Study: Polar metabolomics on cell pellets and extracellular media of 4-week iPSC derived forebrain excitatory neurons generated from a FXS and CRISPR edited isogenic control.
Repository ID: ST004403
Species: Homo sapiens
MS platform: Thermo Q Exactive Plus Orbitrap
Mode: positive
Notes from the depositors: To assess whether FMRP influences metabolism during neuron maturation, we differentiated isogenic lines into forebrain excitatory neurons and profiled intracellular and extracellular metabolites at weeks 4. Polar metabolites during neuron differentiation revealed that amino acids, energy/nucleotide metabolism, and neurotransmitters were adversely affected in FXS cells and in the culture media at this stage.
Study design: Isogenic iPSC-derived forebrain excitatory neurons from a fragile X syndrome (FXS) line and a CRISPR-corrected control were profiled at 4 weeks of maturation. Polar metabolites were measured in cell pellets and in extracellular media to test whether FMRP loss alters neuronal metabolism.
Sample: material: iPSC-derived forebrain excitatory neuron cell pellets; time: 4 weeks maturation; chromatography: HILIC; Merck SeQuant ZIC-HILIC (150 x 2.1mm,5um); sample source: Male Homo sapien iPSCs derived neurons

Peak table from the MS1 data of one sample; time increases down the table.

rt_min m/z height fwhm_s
8.56 117.066 2.4e5 23
8.59 306.130 6.0e5 16
8.59 100.076 3.4e5 111
8.59 390.124 2.7e5 14
8.59 71.073 2.1e5 27
8.61 198.053 9.8e5 14
8.61 100.051 8.0e5 18
8.61 102.092 2.5e5 20
8.61 126.066 2.5e5 20
8.63 140.011 1.1e6 20
8.63 378.124 6.8e5 17
8.63 158.045 6.8e5 21
8.63 182.866 3.0e5 20
8.63 74.024 2.9e5 11
8.63 91.784 2.9e5 17
8.66 469.657 2.7e5 14
8.66 733.269 2.6e5 8
8.66 71.073 2.0e5 11
8.68 572.187 5.9e5 17
8.68 400.147 4.4e5 26
8.70 98.061 1.0e6 20
8.70 176.103 5.7e5 20
8.70 159.077 4.9e5 20
8.70 120.102 4.0e5 18
8.70 291.640 3.5e5 20
8.70 92.037 3.5e5 166
8.73 367.115 7.8e5 16
8.75 284.053 8.7e5 13
8.75 101.071 2.1e5 20
8.77 582.211 4.8e5 13
8.77 284.033 1.8e5 10
8.80 302.064 8.4e5 14
8.80 507.112 2.5e5 7
8.80 138.103 2.1e5 50
8.82 88.113 3.0e5 29
8.82 399.081 1.0e5 10
8.85 123.041 1.0e6 47
8.85 336.140 2.6e5 11
8.85 358.122 1.9e5 6
8.85 157.170 7.2e4 10
8.87 417.091 6.0e5 17
8.87 606.145 2.2e5 16
8.87 234.077 2.0e5 23
8.87 439.073 1.9e5 10
8.87 511.096 1.2e5 14
8.87 165.068 1.2e5 10
8.87 228.037 1.0e5 14
8.87 156.991 7.4e4 25
8.87 172.113 6.4e4 25
8.87 134.071 5.8e4 42
8.89 90.092 1.1e6 68
8.89 315.143 2.2e5 20
8.89 628.126 1.9e5 13
8.89 340.028 1.5e5 19
8.92 428.037 7.9e5 17
8.92 157.074 2.6e5 22
8.92 250.627 2.3e5 16
8.92 500.247 2.1e5 12
8.92 428.179 1.7e5 16
8.92 249.999 1.4e5 19
8.92 275.039 1.3e5 14
8.92 172.072 1.2e5 14
8.92 378.071 1.1e5 12
8.92 700.150 9.8e4 9
8.92 431.073 7.2e4 9
8.92 111.044 5.7e4 58
8.94 227.223 6.0e5 22
8.94 455.076 1.8e5 16
8.94 125.038 1.7e5 24
8.94 209.033 1.4e5 22
8.94 205.082 1.4e5 17
8.94 271.104 1.0e5 14
8.94 140.126 9.4e4 25
8.94 198.088 9.1e4 52
8.94 111.069 8.1e4 20
8.94 154.098 7.1e4 58
8.94 310.087 5.4e4 13
8.96 70.066 5.7e5 52
8.96 204.087 2.9e5 17
8.96 656.097 2.5e5 10
8.96 101.108 2.2e5 17
8.96 194.033 1.9e5 16
8.96 678.078 9.2e4 9
8.96 467.043 9.0e4 12
8.96 708.511 8.3e4 26
8.96 234.185 7.8e4 10
8.96 377.099 7.0e4 10
8.96 167.093 6.8e4 26
8.96 115.051 6.3e4 43
8.96 867.130 6.0e4 7
8.96 345.141 5.3e4 6
8.99 112.051 4.3e5 14
8.99 213.040 4.1e5 14
8.99 634.115 3.6e5 9
8.99 195.017 2.2e5 9
8.99 343.165 2.1e5 14
8.99 138.055 2.1e5 37
8.99 172.116 1.8e5 456
8.99 483.045 1.6e5 10
8.99 156.070 1.4e5 14
8.99 276.119 1.3e5 19
8.99 149.060 1.1e5 56
8.99 239.106 1.1e5 19
8.99 138.066 1.1e5 32
8.99 630.070 7.1e4 12
8.99 253.970 6.2e4 9
8.99 102.067 6.0e4 16
8.99 186.961 5.7e4 12
8.99 148.087 5.3e4 60
8.99 82.014 4.8e4 10
9.01 234.025 9.8e5 19
9.01 142.027 9.8e5 7
9.01 216.015 9.3e5 17
9.01 445.061 7.4e5 12
9.01 290.020 4.9e5 16
9.01 245.113 4.8e5 17
9.01 194.085 2.9e5 27
9.01 237.997 2.8e5 17
9.01 133.080 2.1e5 22
9.01 280.169 1.5e5 19
9.01 325.102 1.4e5 7
9.01 353.185 1.4e5 10
9.01 615.155 1.4e5 13
9.01 377.185 1.2e5 16
9.01 564.098 1.1e5 7
9.01 312.002 9.8e4 13
9.01 228.227 9.3e4 19
9.01 505.028 7.0e4 14
9.01 130.123 6.7e4 6
9.01 174.113 4.8e4 10
9.01 147.074 4.7e4 7
9.04 83.061 1.0e6 19
9.04 608.089 3.3e5 17
9.04 136.048 2.7e5 17
9.04 227.125 2.4e5 13
9.04 115.064 1.3e5 19
9.04 228.196 9.0e4 66
9.04 325.154 9.0e4 13
9.04 335.175 6.7e4 12
9.04 436.342 6.4e4 32
9.04 282.118 6.4e4 9
9.04 286.958 3.8e4 16
9.06 365.105 1.7e5 22
9.06 93.045 1.7e5 27
9.06 178.059 1.5e5 9
9.06 89.108 1.3e5 23
9.06 260.053 1.2e5 14
9.06 198.124 7.9e4 22
9.09 87.092 7.2e5 88
9.09 353.062 5.4e5 12
9.09 375.044 2.7e5 9
9.09 498.220 1.8e5 13
9.09 339.264 1.3e5 25
9.09 115.089 9.6e4 20
9.09 325.092 9.3e4 17
9.09 239.032 8.4e4 19
9.09 270.148 8.2e4 13
9.09 212.106 6.6e4 14
9.09 82.053 6.6e4 22
9.11 324.059 1.9e5 14
9.11 397.026 8.6e4 7
9.11 123.067 5.9e4 116
9.11 127.123 5.4e4 27
9.11 244.098 5.1e4 10
9.11 173.165 4.9e4 23
9.11 215.095 4.8e4 16
9.13 267.174 7.0e5 26
9.13 185.990 2.4e5 12
9.13 159.149 2.3e5 24
9.13 220.004 1.5e5 10
9.13 191.067 1.4e5 19
9.13 124.042 1.1e5 17
9.13 347.075 1.1e5 9
9.13 183.975 6.5e4 7
9.13 108.056 4.5e4 19
9.16 321.952 1.4e5 9
9.16 262.103 1.4e5 23
9.16 283.967 1.3e5 9
9.16 91.030 1.1e5 112
9.16 327.009 1.1e5 13
9.16 343.012 7.1e4 7
9.16 453.343 6.1e4 23
9.16 179.982 5.0e4 13
9.18 305.028 2.5e5 13
9.18 299.970 2.5e5 10
9.18 205.035 1.3e5 17
9.18 388.181 1.1e5 25
9.18 446.046 4.4e4 9
9.21 164.008 7.6e5 17
9.21 323.109 1.6e5 10
9.21 422.978 1.5e5 13
9.21 401.918 1.5e5 10
9.21 457.926 9.9e4 9
9.21 137.107 4.4e4 30
9.23 277.139 7.4e5 20
9.23 231.098 6.4e5 17
9.23 424.064 1.1e5 12
9.23 349.054 7.5e4 16
9.23 400.976 5.4e4 14
9.23 134.081 5.4e4 17
9.23 89.060 4.6e4 17
9.23 192.033 4.3e4 13
9.25 283.046 7.8e5 13
9.25 292.114 1.2e5 14
9.25 120.966 1.1e5 27
9.25 249.045 8.9e4 13
9.25 483.184 7.3e4 17
9.25 187.071 7.1e4 16
9.25 167.154 5.0e4 22
9.25 292.142 4.3e4 23
9.25 186.197 4.1e4 22
9.28 111.056 6.0e5 52
9.28 502.945 2.7e5 13
9.28 235.093 1.5e5 26
9.28 545.987 1.0e5 10
9.28 306.143 8.6e4 19
9.28 567.969 7.3e4 10
9.28 214.108 5.2e4 20
9.28 179.093 5.0e4 14
9.28 123.092 4.2e4 12
9.28 164.092 4.2e4 19
9.30 90.092 1.0e6 19
9.30 379.936 3.4e5 17
9.30 481.885 2.5e5 20
9.30 252.144 1.0e5 297
9.30 524.927 1.0e5 12
9.30 248.077 7.7e4 22
9.30 152.107 7.6e4 20
9.30 260.011 5.6e4 14
9.30 284.331 3.9e4 14
9.33 459.903 7.3e5 14
9.33 519.870 1.0e5 17
9.33 293.098 9.6e4 45
9.33 599.836 8.2e4 16
9.33 259.957 6.6e4 23
9.33 71.069 5.1e4 20
9.33 132.056 4.4e4 20
9.33 209.190 4.1e4 9
9.35 144.982 8.3e5 115
9.35 206.139 1.6e5 454
9.35 206.104 1.5e5 45
9.35 439.903 7.1e4 16
9.35 239.106 6.6e4 7
9.37 357.934 2.3e5 34
9.37 309.095 1.8e5 33
9.37 268.103 1.4e5 22
9.37 121.069 6.8e4 46
9.37 102.067 5.7e4 39
9.37 166.027 5.1e4 13
9.37 184.133 4.9e4 17
9.37 318.130 4.6e4 16
9.37 365.207 4.4e4 7
9.37 185.129 4.2e4 14
9.37 153.077 3.9e4 17
9.37 164.070 3.0e4 10
9.40 300.984 1.5e5 26
9.40 221.077 9.9e4 16
9.40 309.973 7.8e4 27
9.40 150.055 5.4e4 33
9.40 208.170 5.4e4 24
9.40 503.866 3.7e4 16
9.40 105.070 3.6e4 7
9.42 336.894 6.2e5 23
9.42 98.985 5.4e5 14
9.42 433.887 2.3e5 20
9.42 414.884 1.8e5 34
9.42 396.861 1.5e5 23
9.42 196.961 1.2e5 16
9.42 256.928 9.2e4 32
9.42 248.088 8.7e4 17
9.42 654.771 6.0e4 17
9.42 244.033 5.6e4 27
9.42 191.180 5.1e4 14
9.42 275.935 4.7e4 30
9.42 94.046 4.7e4 10
9.42 232.170 4.6e4 24
9.42 88.096 4.3e4 13
9.42 197.129 4.3e4 22
9.44 335.074 3.9e5 13
9.44 155.011 1.4e5 14
9.44 74.100 7.3e4 10
9.44 395.877 6.3e4 9
9.44 212.032 5.7e4 10
9.44 112.040 5.5e4 72
9.44 398.233 4.8e4 23
9.44 217.082 4.2e4 16
9.44 150.058 3.8e4 17
9.44 164.128 3.6e4 14
9.47 438.843 5.8e5 21
9.47 140.011 4.1e5 16
9.47 239.139 2.9e5 458
9.47 263.124 2.1e5 17
9.47 476.827 1.2e5 24
9.47 329.661 1.1e5 19
9.47 105.045 9.8e4 76
9.47 209.059 7.8e4 29
9.47 556.794 7.6e4 20
9.47 578.776 7.5e4 23
9.47 290.146 6.4e4 14
9.47 573.820 6.2e4 11
9.47 454.816 5.5e4 16
9.47 75.094 5.2e4 36
9.47 183.113 4.6e4 10
9.49 338.076 1.8e5 23
9.49 310.087 7.0e4 33
9.49 430.862 6.2e4 29
9.49 658.741 4.7e4 10
9.49 89.060 4.6e4 11
9.49 159.100 4.4e4 22
9.49 161.093 3.8e4 19
9.49 345.087 3.8e4 24
9.52 239.070 8.4e4 23
9.52 301.147 8.1e4 58
9.52 168.102 5.6e4 24
9.52 262.092 3.9e4 10
9.52 173.092 3.9e4 13
9.54 276.156 5.2e5 14
9.54 131.082 1.5e5 19
9.54 205.004 5.8e4 22
9.54 237.164 5.4e4 29
9.56 88.022 3.2e5 23
9.56 172.145 3.0e5 19
9.56 134.027 1.8e5 16
9.56 358.876 1.6e5 42
9.56 638.928 7.4e4 9
9.56 353.921 7.3e4 21
9.56 498.809 6.9e4 22
9.56 251.176 6.1e4 10
9.56 456.841 6.0e4 11
9.56 133.061 5.3e4 40
9.56 383.218 4.6e4 17
9.56 197.092 4.5e4 13
9.56 167.093 3.8e4 19
9.56 166.123 3.6e4 16
9.59 104.071 6.7e5 16
9.59 319.072 4.2e5 16
9.59 245.057 2.2e5 16
9.59 461.919 1.6e5 27
9.59 267.065 1.3e5 11
9.59 460.824 1.3e5 23
9.59 278.995 1.0e5 19
9.59 262.140 1.0e5 20
9.59 376.971 9.2e4 19
9.59 322.016 7.4e4 13
9.59 198.097 6.0e4 11
9.59 212.212 6.0e4 30
9.59 182.081 4.9e4 32
9.59 239.128 4.7e4 13
9.59 209.190 4.0e4 19
9.59 168.069 3.9e4 17
9.59 150.103 3.5e4 14
9.61 228.171 6.7e4 39
9.61 282.082 5.8e4 11
9.61 172.112 5.0e4 24
9.61 135.117 4.5e4 26
9.64 132.077 1.0e6 13
9.64 447.068 3.7e5 14
9.64 320.021 1.6e5 19
9.64 155.118 1.4e5 20
9.64 373.911 8.0e4 30
9.64 237.016 7.2e4 13
9.64 418.843 6.8e4 19
9.64 280.990 5.9e4 10
9.64 83.050 4.9e4 47
9.64 115.089 4.8e4 9
9.64 304.162 4.8e4 22
9.64 252.160 4.3e4 14
9.66 324.059 3.0e5 16
9.66 389.132 2.2e5 16
9.66 219.005 1.4e5 16
9.66 188.129 6.1e4 10
9.66 128.144 5.7e4 52
9.66 164.092 5.2e4 17
9.66 121.076 5.1e4 14
9.66 280.162 4.9e4 36
9.66 182.118 4.6e4 13
9.66 187.144 4.1e4 23
9.68 461.188 1.5e5 26
9.68 243.074 1.4e5 16
9.68 104.112 1.2e5 17
9.68 104.118 7.0e4 14
9.68 164.082 6.5e4 40
9.68 81.071 5.0e4 24
9.68 185.165 4.7e4 10
9.68 313.030 4.3e4 10
9.71 83.061 8.4e5 19
9.71 104.111 2.8e5 12
9.71 104.115 1.1e5 17
9.71 205.082 7.1e4 20
9.71 132.115 6.0e4 7
9.71 160.043 5.7e4 17
9.71 215.158 5.1e4 37
9.73 436.866 5.7e4 13
9.73 313.176 5.1e4 17
9.73 73.065 4.5e4 14
9.76 357.170 6.8e4 37
9.76 212.085 6.8e4 55
9.76 159.100 4.3e4 20
9.76 173.165 4.1e4 12
9.78 134.071 6.3e4 64
